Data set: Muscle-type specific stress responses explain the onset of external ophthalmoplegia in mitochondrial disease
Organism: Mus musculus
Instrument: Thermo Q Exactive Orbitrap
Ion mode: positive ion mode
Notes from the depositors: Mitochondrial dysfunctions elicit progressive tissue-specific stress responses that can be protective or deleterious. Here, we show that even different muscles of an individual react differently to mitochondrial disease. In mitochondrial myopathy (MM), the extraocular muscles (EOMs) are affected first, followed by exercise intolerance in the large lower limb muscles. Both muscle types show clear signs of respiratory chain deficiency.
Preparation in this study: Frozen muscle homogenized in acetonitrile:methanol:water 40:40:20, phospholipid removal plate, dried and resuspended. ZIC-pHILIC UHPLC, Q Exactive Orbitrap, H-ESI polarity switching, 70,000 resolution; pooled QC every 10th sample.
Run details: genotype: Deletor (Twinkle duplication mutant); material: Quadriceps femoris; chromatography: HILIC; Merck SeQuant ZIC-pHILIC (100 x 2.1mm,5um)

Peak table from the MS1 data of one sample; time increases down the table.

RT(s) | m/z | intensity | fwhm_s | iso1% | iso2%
151 | 176.038 | 5.0e5 | 13 | - | -
151 | 128.914 | 2.1e5 | 13 | - | -
152 | 166.053 | 1.5e6 | 13 | - | -
152 | 209.102 | 8.9e5 | 9 | - | -
152 | 201.110 | 7.9e5 | 15 | - | -
152 | 128.958 | 7.8e5 | 23 | - | -
152 | 236.922 | 3.2e5 | 42 | - | -
152 | 209.154 | 1.6e5 | 64 | - | -
152 | 175.097 | 1.6e5 | 20 | - | -
153 | 74.060 | 2.6e6 | 8 | - | -
153 | 124.076 | 1.0e6 | 14 | 8 | -
153 | 231.084 | 7.7e5 | 9 | - | -
153 | 218.221 | 4.5e5 | 7 | - | -
153 | 245.100 | 3.8e5 | 17 | - | -
153 | 226.129 | 3.2e5 | 8 | - | -
153 | 70.065 | 3.0e5 | 54 | - | -
153 | 219.209 | 2.8e5 | 13 | - | -
153 | 214.144 | 1.7e5 | 7 | - | -
153 | 137.071 | 1.7e5 | 16 | - | -
153 | 148.061 | 1.6e5 | 15 | - | -
153 | 360.324 | 1.6e5 | 15 | - | -
153 | 128.944 | 1.5e5 | 7 | - | -
153 | 218.298 | 1.3e5 | 39 | - | -
153 | 86.096 | 1.3e5 | 28 | - | -
153 | 236.128 | 1.2e5 | 6 | - | -
155 | 224.128 | 1.8e6 | 43 | - | -
155 | 283.140 | 7.7e5 | 7 | - | -
155 | 222.113 | 6.1e5 | 49 | 18 | -
155 | 128.948 | 5.7e5 | 13 | - | -
155 | 203.223 | 5.6e5 | 33 | - | -
155 | 442.901 | 5.0e5 | 42 | - | -
155 | 200.201 | 2.9e5 | 47 | - | -
155 | 211.152 | 1.2e5 | 9 | - | -
156 | 168.123 | 2.4e6 | 15 | 9 | -
156 | 59.061 | 1.3e6 | 16 | - | -
156 | 128.949 | 8.8e5 | 10 | - | -
156 | 372.186 | 2.0e5 | 7 | - | -
156 | 186.944 | 1.9e5 | 30 | - | -
156 | 206.139 | 1.6e5 | 8 | - | -
156 | 174.095 | 1.5e5 | 10 | - | -
157 | 74.060 | 2.4e6 | 15 | 4 | -
157 | 144.982 | 2.6e5 | 43 | - | -
157 | 341.886 | 2.0e5 | 49 | - | -
157 | 136.076 | 2.0e5 | 21 | - | -
157 | 292.908 | 1.5e5 | 19 | - | -
158 | 69.070 | 1.7e6 | 16 | 6 | -
158 | 210.149 | 7.7e5 | 20 | - | -
158 | 134.081 | 7.1e5 | 6 | - | -
158 | 148.043 | 3.8e5 | 12 | - | -
158 | 82.065 | 3.2e5 | 20 | - | -
158 | 136.062 | 2.3e5 | 8 | - | -
158 | 84.081 | 2.2e5 | 15 | - | -
158 | 218.197 | 2.0e5 | 6 | - | -
158 | 167.154 | 1.5e5 | 30 | - | -
158 | 592.829 | 1.3e5 | 35 | - | -
159 | 246.170 | 2.2e6 | 15 | 21 | -
159 | 526.884 | 1.5e6 | 57 | - | -
159 | 274.936 | 1.4e6 | 76 | - | -
159 | 358.919 | 8.3e5 | 64 | - | -
159 | 102.091 | 8.0e5 | 22 | - | -
159 | 132.102 | 7.3e5 | 51 | - | -
159 | 72.081 | 4.9e5 | 60 | - | -
159 | 104.008 | 4.8e5 | 88 | - | -
159 | 172.116 | 3.8e5 | 28 | - | -
159 | 176.165 | 2.3e5 | 13 | - | -
159 | 164.930 | 2.1e5 | 32 | - | -
159 | 716.829 | 2.1e5 | 29 | - | -
159 | 192.151 | 1.8e5 | 12 | - | -
159 | 142.948 | 1.5e5 | 25 | - | -
159 | 226.904 | 1.4e5 | 8 | - | -
159 | 156.985 | 1.4e5 | 32 | - | -
159 | 146.980 | 1.3e5 | 33 | - | -
159 | 296.052 | 1.2e5 | 21 | - | -
160 | 464.883 | 1.4e6 | 62 | 9 | -
160 | 194.085 | 7.6e5 | 27 | - | -
160 | 112.087 | 3.2e5 | 43 | - | -
160 | 110.097 | 2.8e5 | 12 | - | -
160 | 225.132 | 2.7e5 | 39 | - | -
160 | 486.838 | 2.0e5 | 48 | - | -
160 | 111.092 | 1.8e5 | 35 | - | -
160 | 256.059 | 1.6e5 | 44 | - | -
160 | 140.071 | 1.3e5 | 13 | - | -
160 | 141.114 | 1.3e5 | 18 | - | -
163 | 298.097 | 2.1e6 | 16 | 13 | 6
163 | 226.084 | 1.0e6 | 14 | - | -
163 | 203.008 | 3.3e5 | 18 | - | -
163 | 104.107 | 1.4e5 | 16 | - | -
163 | 244.035 | 1.4e5 | 12 | - | -
163 | 204.196 | 1.2e5 | 21 | - | -
164 | 171.063 | 4.9e5 | 19 | - | -
164 | 136.062 | 2.7e5 | 6 | - | -
164 | 133.076 | 2.5e5 | 16 | - | -
164 | 115.123 | 2.4e5 | 40 | - | -
164 | 654.828 | 1.6e5 | 21 | - | -
164 | 132.066 | 1.3e5 | 15 | - | -
165 | 208.939 | 8.5e5 | 61 | - | -
165 | 168.938 | 1.9e5 | 16 | - | -
165 | 132.077 | 1.7e5 | 18 | - | -
165 | 146.060 | 1.5e5 | 12 | - | -
166 | 59.061 | 1.2e6 | 22 | - | -
166 | 134.081 | 8.1e5 | 14 | - | -
166 | 424.864 | 7.9e5 | 63 | - | -
166 | 244.155 | 3.0e5 | 15 | - | -
166 | 295.140 | 2.1e5 | 12 | - | -
166 | 131.070 | 2.0e5 | 32 | - | -
166 | 210.197 | 1.4e5 | 61 | - | -
166 | 215.077 | 1.3e5 | 27 | - | -
167 | 110.060 | 8.2e5 | 18 | 8 | -
167 | 86.060 | 3.7e5 | 26 | - | -
167 | 275.914 | 3.4e5 | 61 | - | -
167 | 150.058 | 2.7e5 | 15 | - | -
167 | 306.264 | 1.2e5 | 18 | - | -
169 | 213.099 | 4.1e5 | 37 | - | -
170 | 570.847 | 3.4e5 | 58 | - | -
170 | 168.953 | 1.9e5 | 26 | - | -
170 | 58.065 | 1.3e5 | 6 | - | -
171 | 380.901 | 2.6e6 | 68 | - | -
171 | 486.865 | 9.2e5 | 70 | - | -
171 | 694.847 | 2.4e5 | 29 | - | -
171 | 298.923 | 1.8e5 | 25 | - | -
171 | 169.980 | 1.7e5 | 27 | - | -
172 | 402.883 | 2.0e6 | 71 | - | -
172 | 242.100 | 1.7e6 | 13 | 13 | -
172 | 548.865 | 8.7e5 | 48 | 11 | -
172 | 610.866 | 4.4e5 | 39 | - | -
172 | 202.107 | 3.8e5 | 14 | 20 | -
172 | 276.915 | 2.3e5 | 59 | - | -
172 | 207.134 | 2.3e5 | 12 | - | -
172 | 184.097 | 2.2e5 | 16 | - | -
172 | 304.075 | 1.6e5 | 12 | - | -
172 | 527.886 | 1.5e5 | 6 | - | -
172 | 249.144 | 1.4e5 | 9 | - | -
173 | 380.875 | 1.4e6 | 63 | - | -
173 | 446.846 | 6.0e5 | 63 | - | -
173 | 136.039 | 4.0e5 | 37 | - | -
173 | 139.123 | 3.9e5 | 43 | - | -
173 | 99.092 | 1.4e5 | 25 | - | -
173 | 139.050 | 1.4e5 | 26 | - | -
173 | 778.829 | 1.3e5 | 48 | - | -
173 | 342.886 | 1.3e5 | 8 | - | -
174 | 358.893 | 6.0e5 | 58 | - | -
174 | 632.848 | 4.5e5 | 44 | - | -
174 | 264.082 | 2.5e5 | 14 | - | -
174 | 132.077 | 2.0e5 | 22 | - | -
174 | 143.082 | 2.0e5 | 26 | - | -
176 | 82.053 | 2.2e6 | 29 | - | -
176 | 96.044 | 1.0e6 | 30 | 5 | -
176 | 113.107 | 5.5e5 | 35 | - | -
176 | 276.181 | 4.1e5 | 18 | 21 | -
177 | 89.071 | 1.8e5 | 33 | - | -
179 | 106.972 | 2.8e6 | 12 | - | -
179 | 235.921 | 4.6e5 | 63 | - | -
179 | 214.090 | 4.5e5 | 46 | - | -
179 | 182.165 | 2.7e5 | 37 | - | -
179 | 508.847 | 2.4e5 | 46 | - | -
179 | 157.097 | 1.9e5 | 19 | - | -
179 | 212.033 | 1.9e5 | 11 | - | -
179 | 184.181 | 1.8e5 | 30 | - | -
179 | 327.008 | 1.5e5 | 28 | - | -
179 | 166.108 | 1.4e5 | 28 | - | -
179 | 329.005 | 1.4e5 | 64 | - | -
180 | 128.992 | 2.1e5 | 19 | - | -
180 | 137.046 | 1.3e5 | 55 | - | -
181 | 123.050 | 8.0e5 | 5 | - | -
181 | 128.961 | 3.2e5 | 11 | - | -
181 | 123.047 | 2.1e5 | 22 | - | -
181 | 123.041 | 1.5e5 | 12 | - | -
184 | 123.018 | 2.5e5 | 12 | - | -
184 | 219.209 | 1.8e5 | 7 | - | -
184 | 314.903 | 1.7e5 | 13 | - | -
187 | 59.061 | 1.1e6 | 7 | - | -
187 | 128.959 | 6.7e5 | 27 | - | -
187 | 123.064 | 2.7e5 | 12 | - | -
187 | 124.062 | 1.3e5 | 12 | - | -
187 | 124.061 | 1.3e5 | 29 | - | -
188 | 123.051 | 8.8e5 | 19 | - | -
190 | 56.050 | 2.9e5 | 40 | - | -
191 | 233.158 | 1.5e5 | 15 | - | -
192 | 123.051 | 1.0e6 | 16 | - | -
192 | 136.022 | 3.9e5 | 102 | - | -
193 | 303.074 | 2.1e5 | 29 | - | -
194 | 146.081 | 5.9e5 | 64 | - | -
195 | 148.097 | 2.0e6 | 20 | - | -
195 | 202.189 | 1.8e5 | 12 | - | -
195 | 128.915 | 1.7e5 | 18 | - | -
197 | 144.928 | 1.4e5 | 62 | - | -
198 | 130.086 | 2.4e6 | 23 | - | -
200 | 196.170 | 1.1e6 | 41 | 15 | -
200 | 138.128 | 3.5e5 | 39 | - | -
203 | 61.040 | 9.0e5 | 51 | - | -
203 | 273.189 | 4.1e5 | 35 | - | -
203 | 389.251 | 1.4e5 | 13 | - | -
204 | 96.045 | 5.8e5 | 13 | - | -
204 | 67.029 | 1.8e5 | 23 | - | -
204 | 106.029 | 1.5e5 | 33 | - | -
205 | 82.053 | 2.6e6 | 15 | - | -
207 | 123.052 | 1.4e6 | 8 | - | -
207 | 128.950 | 5.9e5 | 14 | - | -
207 | 241.155 | 2.3e5 | 34 | - | -
207 | 123.041 | 1.8e5 | 12 | - | -
207 | 115.070 | 1.2e5 | 13 | - | -
208 | 272.186 | 2.3e6 | 48 | - | -
210 | 69.045 | 2.6e6 | 11 | - | -
210 | 123.093 | 2.8e5 | 13 | - | -
211 | 138.066 | 3.5e5 | 40 | - | -
211 | 384.296 | 2.1e5 | 28 | - | -
213 | 104.107 | 1.8e5 | 15 | - | -
214 | 56.050 | 2.2e5 | 7 | - | -
214 | 204.196 | 1.8e5 | 25 | - | -
214 | 258.279 | 1.5e5 | 15 | - | -
214 | 222.095 | 1.3e5 | 6 | - | -
214 | 319.895 | 1.3e5 | 8 | - | -
214 | 128.993 | 1.3e5 | 9 | - | -
215 | 144.982 | 1.5e6 | 6 | - | -
215 | 244.264 | 7.3e5 | 13 | 15 | -
215 | 215.126 | 5.9e5 | 23 | - | -
215 | 193.144 | 5.5e5 | 22 | - | -
215 | 221.170 | 4.1e5 | 12 | - | -
215 | 163.133 | 3.1e5 | 11 | - | -
215 | 228.233 | 1.7e5 | 9 | - | -
217 | 114.092 | 1.6e6 | 9 | - | -
217 | 102.091 | 1.0e6 | 5 | - | -
217 | 251.186 | 7.8e5 | 32 | 17 | -
217 | 190.180 | 7.7e5 | 6 | - | -
217 | 146.981 | 6.9e5 | 5 | - | -
217 | 74.071 | 6.4e5 | 13 | - | -
218 | 182.154 | 1.1e6 | 7 | - | -
218 | 232.191 | 1.0e6 | 7 | - | -
218 | 138.066 | 4.2e5 | 62 | - | -
218 | 309.227 | 3.9e5 | 37 | - | -
218 | 310.223 | 3.4e5 | 10 | - | -
219 | 186.149 | 1.7e6 | 6 | - | -
219 | 358.207 | 1.5e6 | 3 | - | -
219 | 288.217 | 1.2e6 | 6 | - | -
219 | 319.137 | 1.2e6 | 5 | - | -
219 | 332.243 | 1.2e6 | 5 | - | -
219 | 170.118 | 9.1e5 | 6 | - | -
219 | 128.107 | 7.2e5 | 8 | - | -
219 | 201.951 | 6.6e5 | 5 | - | -
219 | 184.170 | 6.5e5 | 9 | - | -
219 | 310.178 | 6.1e5 | 5 | - | -
219 | 138.092 | 4.7e5 | 9 | - | -
219 | 57.069 | 4.3e5 | 7 | - | -
219 | 178.159 | 4.0e5 | 8 | - | -
219 | 59.049 | 3.2e5 | 9 | - | -
219 | 71.049 | 3.2e5 | 6 | - | -
220 | 162.059 | 2.8e6 | 5 | - | -
220 | 314.181 | 2.7e6 | 5 | - | -
220 | 275.110 | 2.6e6 | 5 | - | -
220 | 270.155 | 2.4e6 | 5 | - | -
220 | 136.040 | 2.3e6 | 6 | - | -
220 | 85.065 | 2.3e6 | 7 | - | -
220 | 381.384 | 2.2e6 | 8 | 27 | -
220 | 62.060 | 2.0e6 | 6 | - | -
220 | 304.212 | 1.8e6 | 7 | - | -
220 | 286.111 | 1.6e6 | 5 | - | -
220 | 253.128 | 1.3e6 | 5 | - | -
220 | 210.110 | 1.2e6 | 6 | - | -
220 | 154.050 | 1.2e6 | 6 | - | -
220 | 57.070 | 1.1e6 | 6 | - | -
220 | 150.059 | 1.0e6 | 5 | - | -
220 | 80.050 | 9.9e5 | 7 | - | -
220 | 188.128 | 9.8e5 | 5 | - | -
220 | 286.176 | 9.6e5 | 5 | - | -
220 | 202.487 | 9.1e5 | 5 | - | -
220 | 96.045 | 8.7e5 | 9 | - | -
220 | 154.069 | 8.1e5 | 12 | - | -
220 | 79.042 | 7.2e5 | 6 | - | -
220 | 58.065 | 7.2e5 | 9 | - | -
220 | 161.092 | 6.3e5 | 6 | - | -
220 | 201.874 | 6.2e5 | 5 | - | -
220 | 189.124 | 6.1e5 | 7 | - | -
220 | 119.061 | 5.7e5 | 7 | - | -
220 | 176.038 | 5.5e5 | 6 | - | -
220 | 146.118 | 5.2e5 | 13 | - | -
220 | 379.369 | 5.0e5 | 10 | - | -
220 | 86.060 | 4.4e5 | 7 | - | -
220 | 62.059 | 4.1e5 | 8 | - | -
220 | 204.123 | 4.0e5 | 6 | - | -
220 | 177.066 | 3.9e5 | 6 | - | -
220 | 136.062 | 3.8e5 | 10 | - | -
220 | 316.212 | 3.1e5 | 8 | - | -
221 | 221.051 | 1.3e6 | 5 | - | -
221 | 171.063 | 8.3e5 | 7 | - | -
221 | 135.092 | 3.3e5 | 6 | - | -
222 | 127.087 | 1.1e6 | 7 | - | -
222 | 171.993 | 7.1e5 | 3 | - | -
222 | 116.107 | 6.6e5 | 9 | - | -
224 | 231.084 | 2.6e6 | 6 | - | -
224 | 70.042 | 2.1e6 | 5 | - | -
224 | 60.045 | 1.3e6 | 7 | - | -
224 | 81.045 | 9.4e5 | 87 | - | -
224 | 353.353 | 6.4e5 | 34 | - | -
224 | 128.948 | 5.5e5 | 6 | - | -
224 | 56.050 | 3.8e5 | 18 | - | -
224 | 632.848 | 3.0e5 | 35 | - | -
225 | 209.102 | 2.3e6 | 7 | - | -
225 | 166.086 | 1.8e6 | 9 | - | -
225 | 207.134 | 1.5e6 | 7 | - | -
225 | 174.149 | 4.2e5 | 11 | - | -
225 | 363.239 | 3.2e5 | 6 | - | -
225 | 65.019 | 2.6e5 | 126 | - | -
226 | 139.050 | 1.3e6 | 7 | - | -
226 | 424.864 | 5.7e5 | 37 | - | -
226 | 121.040 | 5.5e5 | 6 | - | -
226 | 331.209 | 2.5e5 | 68 | - | -
226 | 276.915 | 2.3e5 | 9 | - | -
226 | 247.111 | 2.2e5 | 6 | - | -
226 | 209.973 | 2.1e5 | 12 | - | -
226 | 125.071 | 2.0e5 | 27 | - | -
226 | 275.123 | 1.6e5 | 3 | - | -
226 | 455.228 | 1.6e5 | 5 | - | -
226 | 290.106 | 1.4e5 | 6 | - | -
226 | 99.092 | 1.3e5 | 16 | - | -
226 | 140.071 | 1.3e5 | 6 | - | -
227 | 269.161 | 1.1e6 | 12 | - | -
227 | 380.875 | 9.4e5 | 39 | - | -
227 | 149.071 | 4.9e5 | 6 | - | -
227 | 146.980 | 4.9e5 | 27 | - | -
227 | 142.073 | 4.5e5 | 7 | - | -
227 | 446.846 | 4.2e5 | 35 | - | -
227 | 140.082 | 3.0e5 | 7 | - | -
227 | 570.848 | 2.4e5 | 36 | - | -
227 | 159.065 | 2.0e5 | 6 | - | -
227 | 236.922 | 2.0e5 | 64 | - | -
227 | 274.165 | 1.9e5 | 7 | - | -
227 | 170.093 | 1.6e5 | 14 | - | -
227 | 355.160 | 1.5e5 | 11 | - | -
227 | 427.198 | 1.5e5 | 5 | - | -
227 | 244.264 | 1.3e5 | 7 | - | -
228 | 126.055 | 6.7e5 | 7 | - | -
228 | 208.133 | 5.6e5 | 8 | - | -
228 | 377.142 | 3.5e5 | 8 | - | -
228 | 289.122 | 2.2e5 | 11 | - | -
228 | 297.156 | 1.9e5 | 12 | - | -
228 | 159.014 | 1.9e5 | 5 | - | -
228 | 338.342 | 1.6e5 | 21 | - | -
228 | 290.197 | 1.5e5 | 12 | - | -
228 | 168.938 | 1.4e5 | 23 | - | -
229 | 128.949 | 6.5e5 | 36 | - | -
229 | 124.040 | 3.5e5 | 8 | - | -
229 | 112.087 | 2.3e5 | 49 | - | -
229 | 182.118 | 1.7e5 | 11 | - | -
229 | 150.055 | 1.5e5 | 9 | - | -
229 | 157.086 | 1.3e5 | 7 | - | -
231 | 116.071 | 1.0e6 | 12 | - | -
231 | 168.066 | 6.6e5 | 8 | - | -
231 | 128.949 | 5.0e5 | 9 | - | -
231 | 128.915 | 1.7e5 | 33 | - | -
231 | 337.150 | 1.7e5 | 8 | - | -
232 | 156.063 | 2.4e6 | 7 | 5 | -
232 | 244.155 | 2.0e6 | 12 | 12 | -
232 | 106.086 | 1.0e6 | 8 | - | -
232 | 160.097 | 9.3e5 | 11 | 7 | -
232 | 208.939 | 7.0e5 | 71 | - | -
232 | 174.113 | 6.9e5 | 11 | - | -
232 | 231.080 | 6.4e5 | 12 | 13 | -
232 | 156.102 | 5.5e5 | 9 | - | -
232 | 128.959 | 5.4e5 | 23 | - | -
232 | 222.113 | 4.7e5 | 83 | - | -
232 | 202.173 | 3.1e5 | 6 | - | -
232 | 235.921 | 3.0e5 | 69 | - | -
232 | 172.116 | 2.9e5 | 82 | - | -
232 | 163.112 | 2.8e5 | 55 | - | -
232 | 139.073 | 2.7e5 | 7 | - | -
232 | 178.045 | 2.6e5 | 5 | - | -
232 | 196.094 | 2.1e5 | 11 | - | -
232 | 252.109 | 2.0e5 | 9 | - | -
232 | 143.082 | 1.9e5 | 18 | - | -
232 | 85.065 | 1.7e5 | 7 | - | -
232 | 247.129 | 1.7e5 | 9 | - | -
232 | 196.118 | 1.3e5 | 8 | - | -
232 | 160.061 | 1.3e5 | 12 | - | -
233 | 138.128 | 1.7e6 | 16 | - | -
233 | 169.061 | 1.5e6 | 12 | - | -
233 | 224.128 | 1.3e6 | 142 | - | -
233 | 164.038 | 5.6e5 | 11 | - | -
233 | 178.108 | 3.5e5 | 11 | - | -
233 | 170.081 | 2.4e5 | 15 | - | -
233 | 139.076 | 1.7e5 | 12 | - | -
233 | 151.062 | 1.6e5 | 9 | - | -
233 | 70.065 | 1.4e5 | 51 | - | -
233 | 172.133 | 1.4e5 | 14 | - | -
234 | 208.002 | 3.4e5 | 11 | - | -
234 | 349.224 | 3.1e5 | 19 | - | -
234 | 109.032 | 2.4e5 | 7 | - | -
235 | 104.071 | 1.4e6 | 16 | - | -
235 | 249.145 | 1.1e6 | 12 | 14 | -
235 | 304.300 | 9.4e5 | 37 | 26 | -
235 | 142.086 | 8.7e5 | 11 | 9 | -
235 | 266.139 | 5.9e5 | 11 | 15 | -
235 | 442.901 | 3.9e5 | 39 | - | -
235 | 121.051 | 3.1e5 | 8 | - | -
235 | 203.223 | 2.4e5 | 51 | - | -
235 | 129.079 | 2.3e5 | 11 | - | -
235 | 229.984 | 2.1e5 | 11 | - | -
235 | 201.011 | 2.1e5 | 11 | - | -
235 | 269.976 | 1.6e5 | 8 | - | -
235 | 354.356 | 1.5e5 | 27 | - | -
235 | 199.073 | 1.3e5 | 9 | - | -
